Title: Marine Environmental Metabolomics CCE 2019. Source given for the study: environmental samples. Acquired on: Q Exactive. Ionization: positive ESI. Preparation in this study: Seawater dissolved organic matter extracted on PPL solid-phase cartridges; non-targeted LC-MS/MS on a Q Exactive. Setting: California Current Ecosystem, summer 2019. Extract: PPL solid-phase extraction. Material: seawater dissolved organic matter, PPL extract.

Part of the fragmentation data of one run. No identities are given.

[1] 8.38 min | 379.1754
peak_list = [
    (171.117,0.50),
    (213.128,0.52),
    (227.107,0.62),
    (241.123,0.71),
    (259.133,0.59),
    (273.149,0.56),
    (287.128,0.68),
    (301.144,0.74),
    (319.155,0.58),
    (379.174,1.00)
]

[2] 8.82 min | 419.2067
peak_list = [
    (107.086,0.62),
    (133.102,0.63),
    (157.102,0.66),
    (173.096,0.60),
    (267.138,0.61),
    (281.154,1.00),
    (309.148,0.64),
    (341.175,0.88),
    (359.147,0.63),
    (401.196,0.61)
]

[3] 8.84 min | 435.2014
peak_list = [
    (157.101,0.25),
    (171.117,0.24),
    (241.122,0.23),
    (255.138,0.27),
    (283.133,0.23),
    (297.148,0.27),
    (325.143,0.26),
    (343.154,0.23),
    (403.171,0.25),
    (435.207,1.00)
]

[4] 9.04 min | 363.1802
peak_list = [
    (229.122,0.45),
    (243.138,0.56),
    (257.154,0.52),
    (271.133,0.49),
    (285.149,0.69),
    (300.167,0.55),
    (303.159,0.51),
    (331.154,0.58),
    (345.170,0.47),
    (363.179,1.00)
]

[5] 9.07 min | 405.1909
peak_list = [
    (225.127,0.28),
    (253.123,0.21),
    (267.138,0.25),
    (299.164,0.21),
    (313.143,0.23),
    (327.159,0.30),
    (345.168,0.20),
    (373.162,0.27),
    (387.221,0.25),
    (405.190,1.00)
]

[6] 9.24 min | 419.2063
peak_list = [
    (107.086,0.77),
    (119.086,0.87),
    (173.096,0.82),
    (281.154,0.97),
    (285.149,0.73),
    (295.170,0.74),
    (299.164,0.76),
    (327.159,0.83),
    (341.175,1.00),
    (369.169,0.77)
]

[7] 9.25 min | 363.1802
peak_list = [
    (197.133,0.50),
    (225.128,0.67),
    (243.138,0.58),
    (257.153,0.46),
    (271.133,0.68),
    (285.149,0.68),
    (303.159,0.69),
    (331.154,0.59),
    (345.169,0.54),
    (363.179,1.00)
]

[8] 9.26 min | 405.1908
peak_list = [
    (119.086,0.28),
    (253.123,0.32),
    (267.138,0.34),
    (285.148,0.29),
    (299.165,0.29),
    (313.143,0.31),
    (327.159,0.34),
    (345.170,0.28),
    (373.161,0.33),
    (405.190,1.00)
]

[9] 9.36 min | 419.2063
peak_list = [
    (107.086,0.32),
    (133.102,0.34),
    (163.075,0.30),
    (267.137,0.32),
    (309.149,0.30),
    (327.159,0.41),
    (341.175,0.38),
    (359.186,0.37),
    (387.180,0.38),
    (419.211,1.00)
]

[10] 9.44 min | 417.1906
peak_list = [
    (107.086,0.16),
    (109.065,0.17),
    (123.081,0.16),
    (133.101,0.23),
    (225.129,0.17),
    (265.123,0.19),
    (325.144,0.20),
    (385.204,0.18),
    (399.220,0.22),
    (417.185,1.00)
]

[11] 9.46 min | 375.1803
peak_list = [
    (227.107,0.27),
    (237.128,0.31),
    (255.138,0.43),
    (269.154,0.31),
    (283.133,0.40),
    (297.149,0.40),
    (297.186,0.32),
    (315.160,0.45),
    (343.154,0.46),
    (375.179,1.00)
]

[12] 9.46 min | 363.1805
peak_list = [
    (183.117,0.45),
    (211.112,0.44),
    (225.128,0.55),
    (229.122,0.48),
    (243.138,0.61),
    (271.133,0.60),
    (285.149,0.58),
    (303.159,0.45),
    (331.154,0.58),
    (363.179,1.00)
]

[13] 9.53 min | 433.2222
peak_list = [
    (107.086,0.55),
    (119.086,0.52),
    (133.101,0.42),
    (157.101,0.44),
    (281.118,0.43),
    (295.170,0.45),
    (341.175,0.45),
    (355.191,0.49),
    (383.187,0.55),
    (433.227,1.00)
]

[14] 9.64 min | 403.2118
peak_list = [
    (171.117,0.30),
    (195.117,0.29),
    (283.133,0.39),
    (283.169,0.33),
    (325.180,0.46),
    (343.191,0.29),
    (371.150,0.29),
    (371.185,0.32),
    (385.200,0.34),
    (403.217,1.00)
]

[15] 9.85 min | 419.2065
peak_list = [
    (107.086,0.23),
    (119.086,0.22),
    (133.101,0.22),
    (145.101,0.24),
    (159.117,0.23),
    (327.159,0.26),
    (341.175,0.23),
    (359.184,0.21),
    (387.178,0.25),
    (419.205,1.00)
]

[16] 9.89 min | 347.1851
peak_list = [
    (157.101,0.24),
    (171.117,0.22),
    (185.096,0.22),
    (209.132,0.24),
    (227.107,0.24),
    (227.143,0.30),
    (269.154,0.28),
    (287.164,0.33),
    (315.159,0.34),
    (347.184,1.00)
]

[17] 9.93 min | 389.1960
peak_list = [
    (209.132,0.33),
    (237.127,0.35),
    (251.144,0.33),
    (255.138,0.43),
    (269.154,0.34),
    (297.149,0.53),
    (311.164,0.49),
    (329.174,0.49),
    (357.170,0.56),
    (389.194,1.00)
]

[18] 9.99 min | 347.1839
peak_list = [
    (157.101,0.09),
    (171.117,0.10),
    (185.133,0.08),
    (227.143,0.12),
    (255.138,0.13),
    (269.155,0.10),
    (287.165,0.15),
    (315.160,0.13),
    (329.212,0.08),
    (347.184,1.00)
]

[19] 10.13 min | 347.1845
peak_list = [
    (157.101,0.11),
    (159.117,0.11),
    (197.190,0.09),
    (213.128,0.10),
    (227.144,0.11),
    (255.138,0.15),
    (269.155,0.13),
    (315.160,0.15),
    (329.212,0.11),
    (347.184,1.00)
]

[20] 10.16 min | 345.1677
peak_list = [
    (211.112,0.32),
    (225.128,0.29),
    (253.123,0.29),
    (267.173,0.29),
    (285.149,0.40),
    (285.185,0.43),
    (313.143,0.29),
    (313.180,0.44),
    (327.196,0.28),
    (345.168,1.00)
]

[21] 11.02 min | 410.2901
peak_list = [
    (103.076,0.05),
    (165.055,0.05),
    (207.102,0.13),
    (249.112,1.00),
    (281.138,0.47)
]

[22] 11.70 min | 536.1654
peak_list = [
    (91.058,0.13),
    (149.045,0.19),
    (167.055,0.26),
    (239.095,0.08),
    (281.051,0.15),
    (283.030,0.07),
    (299.062,1.00),
    (344.976,0.15),
    (359.029,0.09),
    (415.037,0.13)
]

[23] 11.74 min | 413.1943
peak_list = [
    (142.939,0.13),
    (296.295,0.02),
    (333.238,0.02),
    (339.703,0.01),
    (371.162,0.02),
    (372.166,0.14),
    (388.770,0.01),
    (405.404,0.01),
    (413.195,1.00)
]

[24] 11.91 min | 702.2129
peak_list = [
    (91.058,0.72),
    (167.055,0.22),
    (223.064,0.41),
    (225.043,0.33),
    (285.010,0.60),
    (299.062,0.65),
    (355.070,1.00),
    (359.028,0.64),
    (371.101,0.28),
    (429.089,0.33)
]

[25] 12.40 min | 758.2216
peak_list = [
    (91.058,0.36),
    (149.045,0.24),
    (167.056,0.32),
    (225.043,0.20),
    (239.095,0.22),
    (281.051,0.14),
    (299.062,1.00),
    (344.976,0.16),
    (359.029,0.37),
    (415.037,0.12)
]

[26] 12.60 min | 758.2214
peak_list = [
    (91.058,0.41),
    (149.045,0.25),
    (167.055,0.35),
    (225.043,0.22),
    (239.095,0.25),
    (281.051,0.16),
    (299.062,1.00),
    (344.976,0.17),
    (355.070,0.12),
    (359.028,0.36)
]

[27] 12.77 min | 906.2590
peak_list = [
    (91.058,0.89),
    (149.045,0.33),
    (167.055,0.40),
    (225.043,0.46),
    (239.095,0.65),
    (285.010,0.40),
    (299.062,0.75),
    (355.070,0.68),
    (359.028,1.00),
    (429.088,0.44)
]

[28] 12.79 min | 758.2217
peak_list = [
    (91.058,0.35),
    (149.045,0.24),
    (167.055,0.32),
    (225.043,0.19),
    (239.095,0.24),
    (281.052,0.15),
    (299.062,1.00),
    (344.976,0.19),
    (355.069,0.14),
    (359.028,0.38)
]
